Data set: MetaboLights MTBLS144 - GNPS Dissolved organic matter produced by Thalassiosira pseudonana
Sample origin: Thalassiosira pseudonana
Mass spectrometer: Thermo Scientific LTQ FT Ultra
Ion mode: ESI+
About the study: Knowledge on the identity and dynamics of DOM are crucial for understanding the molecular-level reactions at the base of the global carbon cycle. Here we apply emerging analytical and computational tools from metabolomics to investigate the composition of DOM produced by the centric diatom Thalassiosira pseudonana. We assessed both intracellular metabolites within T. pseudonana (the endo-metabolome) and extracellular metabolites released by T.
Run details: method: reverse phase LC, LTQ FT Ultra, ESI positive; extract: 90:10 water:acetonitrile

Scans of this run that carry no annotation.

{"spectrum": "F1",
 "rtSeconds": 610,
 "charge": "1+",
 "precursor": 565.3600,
 "mass_to_charge": [177.053,221.029,265.041,283.112,308.996,327.100,353.053,397.012,415.085,441.043,459.164,503.098,504.198,529.029],
 "rel_int": [68.6,58.4,61.1,19.1,63.7,19.4,57.4,24.8,27.4,21.4,70.1,100.0,24.8,23.9]}

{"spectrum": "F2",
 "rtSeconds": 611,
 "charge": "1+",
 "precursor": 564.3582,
 "mass_to_charge": [177.074,220.993,265.006,283.032,309.016,327.140,353.059,371.082,396.888,415.163,441.057,459.123,503.184,529.113],
 "rel_int": [87.6,63.3,57.0,24.7,59.6,29.4,67.0,28.3,35.5,30.3,41.6,87.6,100.0,30.6]}

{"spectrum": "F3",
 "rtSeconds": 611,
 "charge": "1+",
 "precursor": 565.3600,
 "mass_to_charge": [176.982,221.090,265.010,309.042,327.158,353.009,371.112,397.112,415.216,441.056,459.183,503.189,504.268,529.044],
 "rel_int": [100.0,59.1,84.9,68.8,25.2,81.4,24.9,33.6,33.9,37.8,95.7,99.9,25.8,34.2]}

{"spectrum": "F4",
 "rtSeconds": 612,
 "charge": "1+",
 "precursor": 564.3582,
 "mass_to_charge": [177.052,220.997,265.031,309.052,327.208,353.097,371.087,397.033,415.303,441.121,459.104,485.114,503.227,529.064],
 "rel_int": [94.2,60.1,53.1,75.8,27.6,65.9,19.6,44.1,22.8,26.9,73.1,16.2,100.0,28.2]}

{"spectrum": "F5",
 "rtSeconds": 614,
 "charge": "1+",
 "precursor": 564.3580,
 "mass_to_charge": [177.015,221.240,264.978,283.074,308.976,353.061,371.318,397.058,415.154,459.150,503.177,518.898,522.789,529.192],
 "rel_int": [84.8,31.0,49.7,26.6,43.6,50.5,22.4,30.1,38.5,62.6,100.0,16.7,24.3,20.0]}

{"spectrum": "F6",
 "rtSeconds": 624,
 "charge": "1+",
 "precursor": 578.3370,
 "mass_to_charge": [177.013,235.183,265.062,278.971,309.188,323.051,367.040,411.090,455.041,459.109,473.182,514.984,517.097,543.046],
 "rel_int": [21.9,36.9,21.7,39.2,17.5,37.2,33.1,19.5,25.4,17.8,22.0,35.5,23.8,100.0]}

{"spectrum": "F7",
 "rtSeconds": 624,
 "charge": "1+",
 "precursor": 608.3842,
 "mass_to_charge": [177.036,221.124,265.070,309.011,327.158,353.059,371.125,397.163,441.011,459.115,485.105,503.135,547.091,573.151],
 "rel_int": [55.7,67.0,55.9,66.9,30.2,49.9,23.2,43.9,33.3,28.2,34.6,90.4,100.0,36.6]}

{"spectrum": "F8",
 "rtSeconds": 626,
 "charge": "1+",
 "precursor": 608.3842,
 "mass_to_charge": [177.075,221.093,265.020,309.094,327.112,353.055,371.147,397.082,441.138,459.249,485.121,503.208,547.174,573.310],
 "rel_int": [55.1,51.1,60.0,79.4,27.3,60.3,20.4,43.3,42.8,32.2,32.7,100.0,88.6,27.6]}

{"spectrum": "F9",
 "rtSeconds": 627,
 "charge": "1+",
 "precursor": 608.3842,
 "mass_to_charge": [177.048,221.021,265.085,309.034,353.090,371.149,397.076,415.102,441.077,459.221,485.063,503.121,547.156,573.040],
 "rel_int": [59.0,53.8,66.0,76.2,63.9,29.7,66.4,23.8,30.2,34.9,49.0,100.0,94.3,44.2]}

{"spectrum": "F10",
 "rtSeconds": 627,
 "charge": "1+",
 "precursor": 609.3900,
 "mass_to_charge": [177.102,221.028,265.038,309.040,327.087,353.061,371.235,397.091,440.992,459.235,503.176,547.182,548.121,573.086],
 "rel_int": [50.4,69.6,64.0,91.3,37.3,81.5,27.6,65.1,43.4,36.1,82.6,100.0,32.3,42.3]}

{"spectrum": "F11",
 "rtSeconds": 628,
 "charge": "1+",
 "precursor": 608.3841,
 "mass_to_charge": [177.053,221.110,265.046,309.124,352.960,371.234,397.005,415.223,440.915,459.293,503.227,529.029,547.191,573.065],
 "rel_int": [53.6,51.3,66.3,64.3,63.2,26.5,58.1,30.1,22.4,29.5,68.5,17.3,100.0,35.6]}

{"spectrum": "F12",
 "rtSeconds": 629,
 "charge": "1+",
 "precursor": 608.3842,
 "mass_to_charge": [177.150,220.968,265.141,267.150,309.043,327.092,353.027,371.284,397.128,415.215,441.097,485.057,503.120,547.106],
 "rel_int": [31.5,62.4,51.0,29.7,84.5,19.3,46.5,24.7,31.7,17.3,19.6,23.9,100.0,97.6]}

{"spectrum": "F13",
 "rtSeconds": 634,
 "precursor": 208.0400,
 "mass_to_charge": [127.167,133.046,147.087,151.085,161.070,161.992,163.072,164.209,165.123,166.029,166.858,168.017,171.092,179.128],
 "rel_int": [91.1,7.0,6.5,8.0,97.5,10.4,16.6,8.1,7.1,73.2,100.0,7.7,5.7,9.9]}

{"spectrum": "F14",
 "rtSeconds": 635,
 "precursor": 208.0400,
 "mass_to_charge": [127.058,147.152,149.139,157.961,161.006,162.016,163.099,164.977,165.893,166.910,167.882,178.905],
 "rel_int": [100.0,7.3,5.7,6.8,74.4,5.6,6.9,5.3,45.5,98.3,9.1,13.8]}

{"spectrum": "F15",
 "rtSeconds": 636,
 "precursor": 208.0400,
 "mass_to_charge": [127.099,131.167,145.132,148.145,160.997,161.985,163.067,166.002,166.848,167.984,175.035,180.158],
 "rel_int": [94.2,8.4,4.1,9.5,96.7,8.1,6.6,52.8,100.0,8.6,4.4,4.2]}

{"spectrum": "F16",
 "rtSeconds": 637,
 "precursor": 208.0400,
 "mass_to_charge": [127.150,151.179,160.984,162.086,162.999,165.066,166.023,166.888,179.217],
 "rel_int": [66.4,4.2,73.2,5.0,4.7,6.2,41.2,100.0,7.1]}

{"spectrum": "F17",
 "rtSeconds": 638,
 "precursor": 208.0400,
 "mass_to_charge": [100.139,127.111,147.170,148.101,151.165,160.922,161.861,163.039,164.978,165.932,166.868,177.212],
 "rel_int": [6.9,100.0,12.6,6.5,5.8,73.1,4.0,7.0,6.1,51.5,86.1,7.7]}

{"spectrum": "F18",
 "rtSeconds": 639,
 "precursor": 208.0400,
 "mass_to_charge": [127.091,145.095,161.013,161.907,165.207,165.981,166.882],
 "rel_int": [100.0,4.1,51.2,4.9,7.6,43.7,87.8]}

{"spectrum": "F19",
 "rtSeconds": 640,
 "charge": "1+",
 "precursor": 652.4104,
 "mass_to_charge": [221.009,265.021,309.070,311.179,353.099,397.119,441.236,459.266,485.110,503.226,529.085,547.252,591.182,617.088],
 "rel_int": [86.6,81.2,96.9,22.8,90.1,66.4,40.5,27.3,41.3,39.4,40.8,92.8,100.0,38.1]}

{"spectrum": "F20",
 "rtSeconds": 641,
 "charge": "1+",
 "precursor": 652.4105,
 "mass_to_charge": [221.167,265.058,309.121,353.092,371.185,397.155,441.045,459.329,485.065,503.118,529.088,547.206,591.137,617.064],
 "rel_int": [44.1,62.4,78.4,60.0,19.9,70.4,60.3,15.5,26.9,21.5,30.7,69.4,100.0,25.9]}

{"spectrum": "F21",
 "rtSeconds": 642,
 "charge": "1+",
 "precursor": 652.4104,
 "mass_to_charge": [220.989,265.001,308.965,353.106,371.291,397.187,441.029,485.087,503.088,506.832,529.402,547.159,591.155,617.171],
 "rel_int": [36.7,71.2,93.1,63.9,21.4,55.6,57.3,29.8,30.4,23.1,29.7,83.9,100.0,32.5]}

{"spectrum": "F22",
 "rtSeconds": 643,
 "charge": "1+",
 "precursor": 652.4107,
 "mass_to_charge": [221.079,265.058,309.078,353.165,397.169,415.194,441.124,484.995,506.712,529.036,547.177,573.163,591.077,617.002],
 "rel_int": [27.1,65.1,86.9,54.7,100.0,29.5,32.1,27.1,41.5,27.7,89.9,31.1,89.4,46.2]}

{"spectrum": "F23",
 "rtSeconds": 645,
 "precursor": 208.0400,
 "mass_to_charge": [127.105,131.078,161.019,165.957,166.878,179.088],
 "rel_int": [100.0,18.8,39.5,20.5,51.9,5.3]}

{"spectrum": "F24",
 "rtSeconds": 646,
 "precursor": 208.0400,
 "mass_to_charge": [73.053,117.089,127.130,131.117,145.046,161.004,165.998,166.869],
 "rel_int": [13.9,7.2,100.0,14.7,4.1,31.9,21.9,51.0]}

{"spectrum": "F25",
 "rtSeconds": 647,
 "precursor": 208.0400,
 "mass_to_charge": [127.100,131.078,160.969,165.994,166.842],
 "rel_int": [100.0,14.8,31.3,16.6,42.2]}

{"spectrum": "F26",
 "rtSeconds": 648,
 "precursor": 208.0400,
 "mass_to_charge": [73.072,127.138,131.114,161.000,165.156,166.017,166.876],
 "rel_int": [7.9,100.0,13.3,31.4,4.2,19.0,55.1]}

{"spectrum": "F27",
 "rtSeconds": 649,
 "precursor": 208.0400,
 "mass_to_charge": [127.127,131.106,161.022,165.917,166.835],
 "rel_int": [100.0,10.3,27.7,15.9,33.3]}

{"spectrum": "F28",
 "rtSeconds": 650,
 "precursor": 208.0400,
 "mass_to_charge": [127.114,131.037,160.978,166.040,166.876],
 "rel_int": [100.0,11.4,27.6,20.8,38.4]}

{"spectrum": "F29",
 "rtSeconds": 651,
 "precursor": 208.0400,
 "mass_to_charge": [127.127,160.969,166.023,166.822],
 "rel_int": [100.0,22.8,15.1,34.8]}

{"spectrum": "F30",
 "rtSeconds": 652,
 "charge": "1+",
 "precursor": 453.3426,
 "mass_to_charge": [182.154,209.107,210.163,226.133,227.198,228.073,309.153,326.264,335.229,336.139,337.182,343.275,417.197,418.231],
 "rel_int": [5.4,76.4,40.0,68.9,11.5,11.1,5.3,5.0,11.7,100.0,17.3,4.5,34.5,11.0]}

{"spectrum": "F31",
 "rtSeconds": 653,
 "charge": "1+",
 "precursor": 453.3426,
 "mass_to_charge": [182.119,209.136,210.126,211.090,226.131,227.185,228.051,309.273,335.147,336.186,337.130,343.267,417.186,418.262],
 "rel_int": [6.1,72.7,45.2,4.0,64.0,10.5,10.1,4.6,10.7,100.0,19.1,4.9,35.0,8.5]}

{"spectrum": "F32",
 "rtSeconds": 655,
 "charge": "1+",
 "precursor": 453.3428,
 "mass_to_charge": [182.122,209.136,210.108,211.115,226.200,227.144,228.138,309.239,335.265,336.156,337.194,343.287,417.314,418.240],
 "rel_int": [7.3,75.2,40.6,4.5,69.5,9.5,10.5,4.8,10.6,100.0,19.4,6.0,35.0,8.5]}

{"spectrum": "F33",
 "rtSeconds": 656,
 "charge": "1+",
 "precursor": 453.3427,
 "mass_to_charge": [182.138,209.118,210.119,211.134,226.174,227.159,228.154,309.224,335.252,336.158,337.187,343.253,417.209,418.295],
 "rel_int": [6.5,78.0,40.7,5.3,74.2,11.1,12.1,5.2,13.9,100.0,17.9,4.6,34.7,10.2]}

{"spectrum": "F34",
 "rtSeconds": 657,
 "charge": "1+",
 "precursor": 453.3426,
 "mass_to_charge": [182.158,209.097,210.123,226.152,227.210,228.073,309.281,326.279,335.271,336.164,337.201,343.344,417.253,418.218],
 "rel_int": [5.2,70.0,42.6,72.3,11.9,13.4,5.3,5.1,10.6,100.0,19.2,5.9,33.1,9.4]}

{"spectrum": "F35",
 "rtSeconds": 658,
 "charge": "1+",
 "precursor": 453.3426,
 "mass_to_charge": [182.162,209.118,210.123,226.179,227.231,228.123,326.266,335.252,336.183,337.124,343.291,417.210,418.267],
 "rel_int": [5.4,74.0,40.9,74.1,13.0,10.4,4.9,10.4,100.0,18.7,5.8,36.5,10.1]}

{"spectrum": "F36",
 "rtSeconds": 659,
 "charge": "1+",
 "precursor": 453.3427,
 "mass_to_charge": [182.107,209.142,210.087,226.137,227.172,228.127,308.150,309.219,326.288,335.249,336.183,337.182,417.298,418.261],
 "rel_int": [6.5,78.3,40.1,79.1,12.6,11.9,4.7,4.9,4.7,13.7,100.0,21.7,38.8,10.4]}

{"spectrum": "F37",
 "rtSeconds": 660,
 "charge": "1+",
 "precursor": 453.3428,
 "mass_to_charge": [182.196,209.161,210.084,226.182,227.164,228.118,309.222,326.310,335.217,336.182,337.215,343.284,417.269,418.246],
 "rel_int": [5.0,73.5,36.5,66.4,11.5,9.5,5.4,5.3,12.5,100.0,18.7,5.1,35.2,8.6]}

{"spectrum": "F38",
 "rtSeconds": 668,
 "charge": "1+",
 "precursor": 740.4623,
 "mass_to_charge": [221.129,265.046,309.146,353.054,397.353,441.077,459.351,485.080,503.190,528.934,591.302,635.188,679.206,705.165],
 "rel_int": [22.2,45.4,35.4,61.2,42.7,46.2,23.1,32.9,31.8,20.1,18.5,52.0,100.0,25.3]}

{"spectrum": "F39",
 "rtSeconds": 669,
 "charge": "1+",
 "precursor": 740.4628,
 "mass_to_charge": [220.960,265.028,309.182,352.929,397.228,415.111,441.066,459.256,485.072,503.150,528.931,573.087,635.206,679.145],
 "rel_int": [38.4,58.3,82.7,86.2,56.4,16.6,32.7,14.3,41.6,26.9,30.8,21.3,67.0,100.0]}

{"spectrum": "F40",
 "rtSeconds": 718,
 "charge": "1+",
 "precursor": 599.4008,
 "mass_to_charge": [210.099,245.130,336.253,337.150,338.217,355.193,435.401,436.363,453.296,454.342,563.226,564.343],
 "rel_int": [16.5,5.0,6.4,53.9,6.8,20.5,4.9,7.8,14.5,9.3,100.0,17.2]}

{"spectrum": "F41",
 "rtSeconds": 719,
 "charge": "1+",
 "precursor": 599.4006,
 "mass_to_charge": [210.167,245.076,336.156,337.161,338.119,355.180,435.282,436.278,453.323,454.209,471.274,563.307,564.296],
 "rel_int": [18.1,4.4,6.6,62.5,7.8,21.2,4.2,9.8,15.9,9.6,4.7,100.0,22.2]}

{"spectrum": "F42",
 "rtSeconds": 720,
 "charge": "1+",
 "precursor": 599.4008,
 "mass_to_charge": [210.101,245.130,336.204,337.123,338.162,355.129,435.227,436.233,453.304,454.315,563.297,564.352],
 "rel_int": [16.1,4.3,8.3,57.8,8.9,24.3,6.0,8.1,16.1,7.8,100.0,21.3]}

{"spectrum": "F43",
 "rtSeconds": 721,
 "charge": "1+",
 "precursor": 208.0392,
 "mass_to_charge": [127.130,135.149,151.153,161.012,162.908,165.937,166.883,175.967,178.834],
 "rel_int": [37.2,4.6,7.8,50.8,9.7,46.5,100.0,4.6,10.1]}

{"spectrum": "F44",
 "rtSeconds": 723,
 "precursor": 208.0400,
 "mass_to_charge": [127.151,133.165,145.183,147.192,150.969,155.190,160.976,161.977,163.206,165.069,165.958,166.849,179.028],
 "rel_int": [32.5,7.2,5.2,6.5,13.5,4.3,63.1,7.4,4.2,7.2,55.5,100.0,5.0]}

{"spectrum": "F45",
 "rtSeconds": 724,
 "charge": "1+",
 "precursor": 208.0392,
 "mass_to_charge": [89.111,127.132,145.145,151.102,160.963,162.006,164.972,165.962,166.900,179.157],
 "rel_int": [6.9,43.2,5.0,14.9,57.1,4.8,8.2,60.8,100.0,6.1]}

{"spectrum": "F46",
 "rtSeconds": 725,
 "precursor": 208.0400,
 "mass_to_charge": [89.079,127.114,133.127,151.009,161.007,162.074,162.944,164.070,165.965,166.910,167.878,175.143,178.057,179.138],
 "rel_int": [7.2,36.8,10.2,5.5,63.7,5.5,4.1,5.2,54.5,100.0,5.2,4.1,7.2,5.1]}

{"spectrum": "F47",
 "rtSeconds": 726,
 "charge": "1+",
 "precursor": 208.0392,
 "mass_to_charge": [89.119,127.116,133.046,135.062,151.104,160.945,162.146,163.077,165.129,166.017,166.920,175.147,176.891],
 "rel_int": [8.4,40.7,12.1,5.3,16.1,70.5,5.1,8.0,6.7,77.9,100.0,6.5,4.1]}

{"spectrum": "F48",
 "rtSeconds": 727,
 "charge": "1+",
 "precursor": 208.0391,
 "mass_to_charge": [89.124,127.091,133.114,145.127,149.027,151.078,161.015,163.057,163.913,165.122,165.975,166.871,167.870,179.080],
 "rel_int": [11.8,36.0,12.4,5.0,4.5,14.0,75.1,6.5,5.0,11.6,47.1,100.0,4.7,4.5]}

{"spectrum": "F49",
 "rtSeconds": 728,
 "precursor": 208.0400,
 "mass_to_charge": [127.069,133.138,145.049,151.089,161.001,161.992,163.008,163.958,165.040,166.024,166.941,179.117],
 "rel_int": [36.3,9.6,13.1,17.7,77.6,4.7,7.4,7.1,6.3,70.1,100.0,4.5]}

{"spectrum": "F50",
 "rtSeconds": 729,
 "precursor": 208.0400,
 "mass_to_charge": [89.082,107.015,127.140,133.140,151.080,160.972,162.016,163.009,163.825,165.060,165.930,166.881,179.053,190.226],
 "rel_int": [10.6,4.9,36.8,21.2,20.6,79.2,6.7,7.3,6.1,10.9,50.2,100.0,4.8,5.0]}

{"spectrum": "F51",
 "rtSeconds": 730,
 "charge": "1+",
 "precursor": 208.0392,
 "mass_to_charge": [127.113,133.084,135.109,145.182,147.159,150.991,152.042,160.985,161.994,163.105,165.081,165.984,166.906,179.038],
 "rel_int": [34.9,15.2,5.0,9.5,6.0,29.3,6.0,67.4,7.8,6.0,6.6,53.3,100.0,8.6]}

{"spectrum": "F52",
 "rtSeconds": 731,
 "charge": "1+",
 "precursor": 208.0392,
 "mass_to_charge": [89.072,126.137,127.125,133.054,145.175,151.108,160.958,161.983,163.024,163.890,165.188,166.108,166.908,179.025],
 "rel_int": [21.4,5.0,37.2,25.0,9.0,35.7,74.2,8.6,4.1,5.0,4.8,80.2,100.0,9.0]}

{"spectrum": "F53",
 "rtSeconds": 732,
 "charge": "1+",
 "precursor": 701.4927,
 "mass_to_charge": [457.322,474.325,475.219,541.361,574.353,591.354,639.457,656.409,657.412,658.411,665.428,666.292,683.335,684.511],
 "rel_int": [13.3,8.7,11.0,8.6,14.2,28.6,12.6,10.2,44.9,19.3,44.7,26.5,100.0,13.3]}

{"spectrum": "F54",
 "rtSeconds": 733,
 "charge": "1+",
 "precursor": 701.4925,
 "mass_to_charge": [431.405,457.338,573.428,574.386,591.337,639.335,640.384,655.427,657.446,658.502,665.422,666.387,683.392,684.402],
 "rel_int": [10.0,13.7,10.0,17.6,22.6,13.0,8.7,10.2,38.6,16.2,44.7,23.0,100.0,15.7]}

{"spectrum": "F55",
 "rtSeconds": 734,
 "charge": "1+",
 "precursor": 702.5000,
 "mass_to_charge": [457.324,474.322,475.303,574.398,591.361,657.436,658.464,665.457,666.417,683.342,684.429],
 "rel_int": [8.0,5.4,7.1,6.0,12.1,26.3,10.7,25.2,9.4,100.0,21.8]}

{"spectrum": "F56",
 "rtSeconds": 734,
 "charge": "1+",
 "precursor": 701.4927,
 "mass_to_charge": [457.243,475.283,574.343,591.343,617.378,639.509,640.447,655.429,657.514,658.440,665.419,666.384,683.462,684.433],
 "rel_int": [21.1,11.4,18.6,20.3,9.8,13.4,9.9,10.5,53.2,15.9,58.1,35.1,100.0,20.0]}

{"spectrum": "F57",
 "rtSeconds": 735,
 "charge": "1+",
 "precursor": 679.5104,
 "mass_to_charge": [209.135,210.092,226.162,326.240,336.129,337.154,435.268,436.193,452.314,453.261,562.335,563.324,643.409,644.398],
 "rel_int": [29.3,25.0,16.1,47.9,47.8,26.8,69.9,58.6,100.0,37.1,60.3,17.9,72.5,30.2]}

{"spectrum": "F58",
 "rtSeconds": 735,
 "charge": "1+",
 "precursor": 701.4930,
 "mass_to_charge": [457.314,474.327,475.373,574.361,591.326,639.456,655.478,656.496,657.447,658.474,665.455,666.409,683.426,684.376],
 "rel_int": [19.8,10.8,10.6,14.2,22.7,10.5,13.2,18.1,48.0,22.8,71.1,23.0,100.0,21.9]}

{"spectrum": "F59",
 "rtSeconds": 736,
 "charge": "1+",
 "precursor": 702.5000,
 "mass_to_charge": [431.318,457.259,475.270,532.310,574.331,591.402,640.395,657.461,658.502,659.476,665.386,666.449,683.407,684.421],
 "rel_int": [4.4,8.4,5.8,4.9,8.0,13.1,4.5,25.0,9.8,4.5,23.3,13.9,100.0,22.9]}

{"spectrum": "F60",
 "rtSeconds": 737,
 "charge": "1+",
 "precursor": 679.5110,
 "mass_to_charge": [209.138,210.120,226.246,326.275,336.183,337.100,435.286,436.252,452.316,453.327,561.296,562.307,643.393,644.417],
 "rel_int": [34.1,27.3,20.5,42.6,59.9,32.2,64.9,58.0,100.0,35.6,14.2,49.7,73.5,26.5]}
